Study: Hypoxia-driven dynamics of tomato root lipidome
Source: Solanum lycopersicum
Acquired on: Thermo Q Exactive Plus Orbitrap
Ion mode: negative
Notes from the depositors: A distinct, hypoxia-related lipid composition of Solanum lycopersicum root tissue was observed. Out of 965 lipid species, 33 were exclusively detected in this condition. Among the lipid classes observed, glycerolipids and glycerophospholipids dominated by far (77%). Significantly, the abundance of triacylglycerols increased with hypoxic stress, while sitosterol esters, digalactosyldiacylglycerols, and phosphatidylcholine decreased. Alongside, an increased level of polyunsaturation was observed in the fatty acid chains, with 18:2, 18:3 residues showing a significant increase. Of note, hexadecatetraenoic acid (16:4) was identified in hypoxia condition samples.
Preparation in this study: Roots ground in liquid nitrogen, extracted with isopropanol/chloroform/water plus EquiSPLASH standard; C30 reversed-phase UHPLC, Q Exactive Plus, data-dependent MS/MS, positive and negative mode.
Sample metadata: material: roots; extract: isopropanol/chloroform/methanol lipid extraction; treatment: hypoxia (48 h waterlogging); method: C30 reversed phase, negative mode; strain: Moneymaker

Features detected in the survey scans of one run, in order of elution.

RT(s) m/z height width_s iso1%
887 146.9223 1.1e5 12 -
887 129.0179 7.6e4 83 -
887 100.9321 5.6e5 9 -
887 990.6449 1.0e5 12 -
890 989.6412 1.7e5 12 -
890 116.9194 3.9e5 4 -
890 547.3612 3.7e5 17 37
891 103.0385 1.0e5 6 -
891 173.9251 9.7e4 37 -
891 342.8547 5.7e4 21 -
892 117.9349 3.6e5 9 -
892 112.9806 1.5e5 17 -
892 158.9897 1.0e5 39 -
892 690.5074 6.6e4 7 39
892 197.9623 6.1e4 12 -
894 112.9456 1.6e5 8 -
894 224.8796 1.0e5 22 -
894 257.9082 8.3e4 29 -
894 162.8922 7.3e4 18 -
895 812.5444 2.6e5 10 51
895 160.9171 9.4e4 10 -
895 145.9223 5.4e5 14 11
895 118.9227 2.3e5 12 -
895 114.9326 1.6e5 13 -
895 213.9100 1.2e5 9 12
895 130.9276 1.0e5 13 -
895 210.9157 6.9e4 10 -
895 593.3510 5.9e4 10 45
896 113.9874 5.1e5 12 -
896 117.9349 4.3e5 5 -
896 222.8775 2.6e5 18 -
896 113.9248 2.4e5 12 -
896 258.9005 2.4e5 7 -
896 142.9277 2.4e5 12 -
896 117.9176 1.8e5 10 -
896 113.0227 1.7e5 11 -
896 145.9299 1.7e5 14 -
896 220.8768 1.7e5 24 -
896 100.9244 1.6e5 13 -
896 101.9322 1.6e5 12 7
896 219.8780 1.4e5 26 -
896 216.8789 1.4e5 18 -
896 131.9142 1.2e5 14 13
896 114.9883 1.1e5 38 -
896 134.8933 1.1e5 11 -
896 221.8781 8.8e4 18 -
896 200.8580 8.6e4 7 -
896 303.8982 8.2e4 9 -
896 101.9399 5.8e4 17 -
896 218.8772 9.4e4 20 -
896 190.8874 6.3e4 22 -
897 156.9798 3.1e5 12 -
897 133.9222 2.2e5 12 -
897 749.5333 1.9e5 8 47
898 117.9272 3.8e5 14 -
898 113.0218 7.5e4 3 -
898 271.0158 7.3e4 14 -
898 770.5700 6.4e4 8 44
898 160.9781 6.2e4 13 -
898 160.8915 6.0e4 14 -
898 134.9204 6.0e4 13 -
899 112.9801 1.5e5 11 -
901 112.9459 1.4e5 5 -
902 158.9897 9.1e4 24 -
902 113.0237 1.3e5 1 -
902 754.5388 1.1e5 12 44
902 793.5790 7.5e4 11 -
903 112.9803 1.3e5 14 -
903 113.0226 1.6e5 5 -
904 113.9874 4.1e5 7 -
904 792.5757 1.5e5 13 -
905 112.9447 1.3e5 3 -
906 718.5296 1.7e5 13 20
906 112.9807 1.2e5 7 -
909 856.6066 1.9e5 13 57
910 146.9224 1.0e5 13 -
911 113.0229 1.5e5 9 -
912 990.6446 9.3e4 12 39
912 100.9320 3.8e5 2 -
913 652.5130 1.7e5 11 37
913 813.5742 1.1e5 10 -
913 989.6410 1.8e5 12 -
913 117.9348 1.6e5 5 -
913 584.5255 1.4e5 11 38
914 116.9194 2.3e5 3 -
914 112.9802 1.2e5 9 -
917 112.9449 1.4e5 2 -
917 103.0385 1.1e5 38 -
917 114.9883 8.6e4 11 -
917 744.5457 6.8e4 26 21
919 743.5424 2.3e5 26 -
920 100.9321 5.5e5 8 -
920 116.9194 3.5e5 6 -
921 180.9721 1.1e5 21 -
921 863.5648 9.7e4 8 53
922 977.6412 7.9e4 7 -
923 117.9349 3.3e5 7 -
923 112.9802 1.2e5 11 -
923 112.9807 1.1e5 8 -
924 116.9196 4.8e5 3 -
